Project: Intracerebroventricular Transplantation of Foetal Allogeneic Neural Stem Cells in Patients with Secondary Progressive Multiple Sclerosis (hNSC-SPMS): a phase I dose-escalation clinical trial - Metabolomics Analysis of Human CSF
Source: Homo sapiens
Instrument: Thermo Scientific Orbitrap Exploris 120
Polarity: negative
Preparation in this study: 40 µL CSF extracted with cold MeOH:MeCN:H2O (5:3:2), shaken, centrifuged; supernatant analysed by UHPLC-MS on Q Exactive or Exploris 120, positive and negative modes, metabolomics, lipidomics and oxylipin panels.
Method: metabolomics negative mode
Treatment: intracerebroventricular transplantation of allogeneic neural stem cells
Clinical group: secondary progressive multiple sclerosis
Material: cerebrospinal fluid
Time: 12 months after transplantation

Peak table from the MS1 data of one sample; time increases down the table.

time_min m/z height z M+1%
2.02 223.082 9.7e4 - -
2.02 775.597 8.1e4 - -
2.03 286.202 1.0e6 - -
2.03 179.986 8.9e5 - -
2.03 283.264 6.8e5 - -
2.03 272.187 4.9e5 - -
2.03 419.151 4.5e5 - -
2.03 318.229 4.2e5 1 26
2.03 708.349 3.4e5 3 112
2.03 226.181 3.1e5 - -
2.03 304.213 3.1e5 - -
2.03 169.087 1.9e5 - -
2.03 211.134 1.6e5 - -
2.03 407.187 1.3e5 - -
2.03 852.612 1.3e5 - -
2.03 653.302 7.1e4 - -
2.03 302.023 6.6e4 - -
2.03 300.026 6.7e5 - -
2.03 335.117 4.6e5 - -
2.03 152.035 4.0e5 - -
2.03 742.539 2.2e5 1 40
2.03 291.160 2.2e5 - -
2.03 91.022 2.1e5 - -
2.03 236.105 1.6e5 - -
2.03 445.296 1.6e5 - -
2.03 820.564 1.3e5 1 71
2.03 417.156 1.1e5 - -
2.03 308.198 1.1e5 - -
2.03 847.624 1.0e5 - -
2.03 393.105 9.0e4 - -
2.03 341.270 7.8e4 - -
2.03 764.545 7.7e4 - -
2.04 792.576 1.2e6 1 49
2.04 830.592 9.2e5 1 54
2.04 337.205 7.4e5 - -
2.04 778.560 6.7e5 1 45
2.04 842.592 6.7e5 - -
2.04 302.059 4.4e5 - -
2.04 226.025 3.0e5 - -
2.04 792.532 3.0e5 1 56
2.04 828.576 2.9e5 1 61
2.04 259.119 2.8e5 - -
2.04 277.130 2.3e5 - -
2.04 898.579 1.1e5 - -
2.04 806.588 1.0e5 - -
2.04 165.056 9.2e4 - -
2.04 285.207 8.9e4 - -
2.04 435.252 8.3e4 - -
2.04 841.579 7.5e4 - -
2.04 167.020 3.2e5 - -
2.04 285.171 2.9e5 - -
2.04 655.159 2.4e5 1 57
2.04 805.195 2.3e5 - -
2.04 854.592 1.8e5 1 60
2.04 391.056 1.8e5 - -
2.04 869.675 1.1e5 - -
2.04 884.564 9.6e4 - -
2.04 103.004 9.6e4 - -
2.04 287.186 8.2e4 - -
2.04 811.533 6.7e4 - -
2.04 239.129 6.3e4 - -
2.05 270.208 6.7e5 - -
2.05 417.322 3.1e5 - -
2.05 427.032 3.0e5 - -
2.05 65.015 2.5e5 - -
2.05 175.076 2.3e5 - -
2.05 421.148 2.0e5 - -
2.05 433.012 2.0e5 - -
2.05 429.029 1.5e5 - -
2.05 136.967 1.4e5 - -
2.05 347.207 9.9e4 - -
2.05 127.897 9.7e4 - -
2.05 195.103 8.7e4 - -
2.05 853.616 8.6e4 - -
2.05 138.965 6.4e4 - -
2.05 118.933 6.4e4 - -
2.05 221.801 7.2e5 - -
2.05 223.798 6.6e5 - -
2.05 277.144 5.0e5 - -
2.05 417.211 4.0e5 - -
2.05 468.290 3.7e5 - -
2.05 750.545 2.0e5 - -
2.05 353.215 8.5e4 - -
2.05 185.082 7.8e4 - -
2.05 444.245 7.2e4 - -
2.05 163.076 1.0e6 1 9
2.05 366.222 6.7e5 - -
2.05 776.543 1.5e5 - -
2.05 810.529 1.2e5 - -
2.05 794.529 1.2e5 - -
2.05 347.094 7.5e4 - -
2.05 269.249 6.9e4 - -
2.06 134.865 7.0e5 - -
2.06 819.596 5.7e5 1 33
2.06 136.863 3.6e5 - -
2.06 316.075 3.5e5 - -
2.06 790.561 3.1e5 - -
2.06 846.615 3.1e5 - -
2.06 261.098 2.5e5 - -
2.06 283.049 2.3e5 - -
2.06 191.071 1.6e5 - -
2.06 827.600 1.1e5 - -
2.06 761.581 9.9e4 1 54
2.06 780.567 9.6e4 - -
2.06 276.118 7.7e4 - -
2.06 421.263 7.5e4 - -
2.06 89.941 6.8e4 - -
2.06 132.868 1.2e6 - -
2.06 134.895 9.3e5 - -
2.06 215.165 7.3e5 - -
2.06 357.014 6.5e5 1 22
2.06 227.165 6.3e5 - -
2.06 469.283 2.6e5 - -
2.06 335.135 2.4e5 - -
2.06 366.168 2.4e5 - -
2.06 239.023 1.5e5 - -
2.06 227.022 1.0e5 - -
2.06 271.888 1.0e5 - -
2.06 249.841 9.7e4 - -
2.06 840.576 9.6e4 - -
2.06 522.138 9.0e4 - -
2.06 358.122 7.7e4 - -
2.06 355.107 6.4e4 - -
2.07 291.016 4.5e5 - -
2.07 180.957 4.0e5 - -
2.07 305.031 3.9e5 - -
2.07 245.845 2.5e5 - -
2.07 147.959 1.3e5 - -
2.07 378.294 1.2e5 - -
2.07 403.252 1.2e5 - -
2.07 103.957 1.1e5 - -
2.07 98.907 1.0e5 - -
2.07 467.232 8.7e4 - -
2.07 101.061 8.4e4 - -
2.07 818.591 1.3e6 - -
2.07 401.302 1.1e6 1 15
2.07 631.123 8.0e5 1 41
2.07 843.595 3.2e5 - -
2.07 177.056 3.1e5 - -
2.07 387.286 2.9e5 - -
2.07 247.843 2.8e5 - -
2.07 826.597 2.6e5 - -
2.07 366.164 2.6e5 - -
2.07 329.233 2.2e5 - -
2.07 256.236 2.2e5 - -
2.07 490.281 1.8e5 - -
2.07 794.582 1.8e5 - -
2.07 744.140 1.6e5 1 73
2.07 716.524 1.5e5 - -
2.07 371.066 1.4e5 - -
2.07 265.093 1.3e5 - -
2.07 768.532 1.3e5 - -
2.07 404.292 1.3e5 - -
2.07 319.051 1.1e5 - -
2.07 429.050 1.1e5 - -
2.07 355.028 1.1e5 - -
2.07 241.003 9.3e4 - -
2.07 153.869 8.0e4 - -
2.07 777.547 7.7e4 - -
2.07 533.352 7.4e4 - -
2.07 75.009 7.0e4 - -
2.07 138.860 6.6e4 - -
2.07 444.198 6.5e4 - -
2.08 229.181 6.2e5 1 18
2.08 156.912 2.3e5 - -
2.08 391.289 1.7e5 - -
2.08 241.217 1.6e5 - -
2.08 669.175 1.3e5 - -
2.08 800.581 1.2e5 - -
2.08 343.171 1.2e5 - -
2.08 417.268 1.1e5 - -
2.08 343.267 9.5e4 - -
2.08 470.261 8.7e4 - -
2.08 838.596 6.6e4 - -
2.08 237.150 1.3e6 1 16
2.08 275.114 1.1e6 - -
2.08 305.067 8.3e5 - -
2.08 237.044 7.3e5 - -
2.08 379.052 1.8e5 - -
2.08 207.106 1.7e5 - -
2.08 381.196 1.6e5 - -
2.08 149.945 1.5e5 - -
2.08 283.192 1.5e5 - -
2.08 325.166 1.3e5 - -
2.08 68.996 1.2e5 - -
2.08 155.874 1.1e5 - -
2.08 875.493 1.0e5 - -
2.08 361.278 9.7e4 - -
2.08 581.140 8.7e4 - -
2.08 167.108 8.6e4 - -
2.08 408.269 8.5e4 - -
2.09 301.060 5.1e5 - -
2.09 147.947 3.0e5 - -
2.09 343.053 2.9e5 - -
2.09 443.196 2.7e5 - -
2.09 125.900 2.6e5 - -
2.09 256.054 2.3e5 - -
2.09 215.051 1.9e5 - -
2.09 257.051 1.9e5 - -
2.09 405.304 1.6e5 - -
2.09 751.548 1.5e5 - -
2.09 191.108 1.3e5 - -
2.09 158.939 1.2e5 - -
2.09 241.181 1.1e5 - -
2.09 812.581 1.1e5 - -
2.09 418.344 1.1e5 - -
2.09 219.103 8.1e4 - -
2.09 509.261 8.0e4 - -
2.09 87.045 7.3e4 - -
2.09 213.150 8.4e5 1 11
2.09 301.006 7.8e5 - -
2.09 271.192 4.2e5 - -
2.09 421.030 2.0e5 - -
2.09 302.005 1.7e5 - -
2.09 305.176 1.5e5 - -
2.09 445.085 1.1e5 - -
2.09 303.003 1.1e5 - -
2.09 269.889 1.1e5 - -
2.09 451.023 9.5e4 - -
2.09 427.182 8.4e4 - -
2.09 902.522 8.0e4 - -
2.10 489.278 4.7e5 - -
2.10 362.062 4.1e5 - -
2.10 371.138 4.1e5 - -
2.10 375.079 3.9e5 - -
2.10 363.060 3.7e5 - -
2.10 403.289 3.7e5 - -
2.10 293.176 3.3e5 - -
2.10 874.491 1.6e5 - -
2.10 211.127 1.5e5 - -
2.10 163.040 9.5e4 - -
2.10 794.548 7.0e4 - -
2.10 371.226 6.5e4 - -
2.10 731.139 6.4e4 - -
2.10 377.290 5.8e5 - -
2.10 803.197 5.0e5 1 66
2.10 429.180 5.0e5 - -
2.10 367.215 4.6e5 - -
2.10 307.195 4.4e5 - -
2.10 80.917 4.2e5 - -
2.10 377.300 4.1e5 - -
2.10 868.607 2.9e5 - -
2.10 403.325 2.3e5 1 21
2.10 357.228 2.3e5 - -
2.10 669.121 2.0e5 - -
2.10 253.217 1.8e5 - -
2.10 182.955 1.8e5 - -
2.10 205.087 1.7e5 - -
2.10 729.142 1.6e5 - -
2.10 596.102 1.6e5 - -
2.10 426.187 1.5e5 - -
2.10 670.121 1.5e5 1 48
2.10 155.108 1.5e5 - -
2.10 367.223 1.5e5 - -
2.10 465.307 1.4e5 - -
2.10 392.317 1.3e5 - -
2.10 405.268 1.3e5 - -
2.10 806.195 1.3e5 - -
2.10 789.612 1.1e5 - -
2.10 418.326 9.8e4 - -
2.10 421.263 8.9e4 - -
2.10 670.175 8.8e4 - -
2.10 185.155 8.8e4 - -
2.10 593.373 8.4e4 - -
2.10 251.165 8.1e4 - -
2.10 489.147 7.3e4 - -
2.10 856.606 7.2e4 - -
2.10 377.058 1.3e6 - -
2.10 411.170 7.0e5 1 18
2.10 335.117 4.9e5 - -
2.10 357.123 4.7e5 - -
2.10 166.051 4.1e5 - -
2.10 189.092 4.1e5 - -
2.10 534.410 4.0e5 - -
2.10 383.175 4.0e5 1 20
2.10 417.341 3.8e5 - -
2.10 520.394 3.6e5 - -
2.10 306.197 3.5e5 - -
2.10 449.295 3.1e5 1 37
2.10 341.174 3.0e5 - -
2.10 378.057 2.6e5 - -
2.10 311.117 2.5e5 - -
2.10 715.126 2.4e5 - -
2.10 177.092 2.3e5 - -
2.10 193.087 2.3e5 - -
2.10 473.403 1.8e5 - -
2.10 367.262 1.6e5 - -
2.10 894.157 1.1e5 1 65
2.10 369.050 9.9e4 - -
2.11 136.892 2.8e5 - -
2.11 321.063 1.3e6 - -
2.12 242.038 1.2e6 - -
2.12 301.006 1.2e6 - -
2.12 379.216 1.0e6 - -
2.12 791.564 6.4e5 - -
2.12 803.564 1.2e6 - -
2.12 300.981 9.4e5 - -
2.12 316.057 9.0e5 - -
2.12 93.019 8.1e5 - -
2.12 387.097 6.3e5 - -
2.13 126.965 7.7e5 - -
2.13 805.579 5.0e5 - -
2.13 212.075 9.8e5 - -
2.13 150.009 7.1e5 - -
2.13 546.266 3.8e5 - -
2.14 359.048 1.1e6 - -
2.14 793.579 5.2e5 - -
2.14 443.142 4.7e5 - -
2.14 237.044 2.4e5 - -
2.14 211.127 2.0e5 - -
2.14 263.060 1.2e6 - -
2.14 283.264 6.7e5 - -
2.14 89.024 5.9e5 - -
2.14 127.001 5.5e5 - -
2.14 195.139 5.4e5 - -
2.14 473.218 4.9e5 - -
2.14 357.123 4.2e5 - -
2.14 417.322 4.2e5 - -
2.14 367.161 3.6e5 - -
2.14 820.563 2.0e5 - -
2.15 134.895 1.4e6 - -
2.15 845.610 7.9e5 - -
2.15 157.123 7.3e5 - -
2.15 377.290 7.2e5 - -
2.15 819.595 4.7e5 1 37
2.15 335.117 3.0e5 - -
2.15 281.249 2.1e5 - -
2.15 125.899 1.9e5 - -
2.15 207.106 1.5e5 - -
2.15 421.263 1.3e5 - -
2.15 411.170 1.4e6 1 14
2.15 255.233 1.2e6 - -
2.15 503.031 1.0e6 - -
2.15 803.197 7.7e5 1 70
2.15 461.116 6.6e5 - -
2.15 371.138 5.7e5 - -
2.15 743.139 4.5e5 - -
2.15 203.108 4.0e5 - -
2.15 831.595 4.0e5 - -
2.15 433.012 3.8e5 - -
2.15 790.560 3.4e5 - -
2.15 669.120 3.3e5 - -
2.15 779.564 3.2e5 - -
2.15 465.075 3.2e5 - -
2.15 411.001 3.1e5 - -
2.15 828.576 2.9e5 - -
2.15 311.117 2.9e5 - -
2.15 353.206 2.7e5 - -
2.15 793.535 2.6e5 - -
2.15 405.304 2.5e5 - -
2.15 507.122 2.4e5 - -
2.15 313.202 2.4e5 - -
2.15 229.181 2.4e5 - -
2.15 307.200 2.3e5 - -
2.15 521.137 2.2e5 - -
2.15 418.344 2.2e5 - -
2.15 451.292 2.1e5 - -
2.15 403.307 1.7e5 - -
2.15 103.004 1.0e5 - -
2.15 452.041 8.0e4 - -
2.16 302.023 4.2e5 - -
2.16 421.030 3.9e5 - -
2.16 465.307 2.8e5 - -
2.16 874.490 1.8e5 - -
2.16 359.262 1.4e5 - -
2.16 412.998 1.2e5 - -
2.16 169.123 9.8e5 - -
2.16 371.244 8.9e5 - -
2.16 686.152 1.9e5 - -
2.17 303.075 1.3e6 - -
2.17 275.036 1.1e6 - -
2.17 409.190 5.3e5 - -
2.17 195.015 5.3e5 - -
2.17 366.164 3.5e5 - -
2.17 674.097 3.3e5 1 45
2.17 366.168 3.3e5 - -
2.17 467.232 3.2e5 - -
2.17 437.204 2.2e5 - -
2.17 417.268 2.0e5 - -
2.17 501.051 1.8e5 - -
2.17 743.542 1.1e5 - -
2.17 150.009 9.3e4 - -
2.17 207.139 5.7e5 - -
2.17 277.033 4.8e5 - -
2.17 149.061 1.8e5 - -
2.17 391.289 1.8e5 - -
2.17 426.359 1.7e5 - -
2.17 399.187 1.6e5 - -
2.17 794.582 1.5e5 - -
2.18 239.129 4.8e5 - -
2.18 253.075 7.8e5 - -
2.18 519.158 1.7e5 - -
2.19 117.929 1.0e6 - -
2.19 443.242 9.0e5 - -
2.19 136.892 8.0e5 - -
2.19 419.151 7.6e5 - -
2.19 429.180 7.6e5 1 17
2.19 463.328 7.0e5 - -
2.19 407.266 5.4e5 - -
2.19 443.196 4.3e5 - -
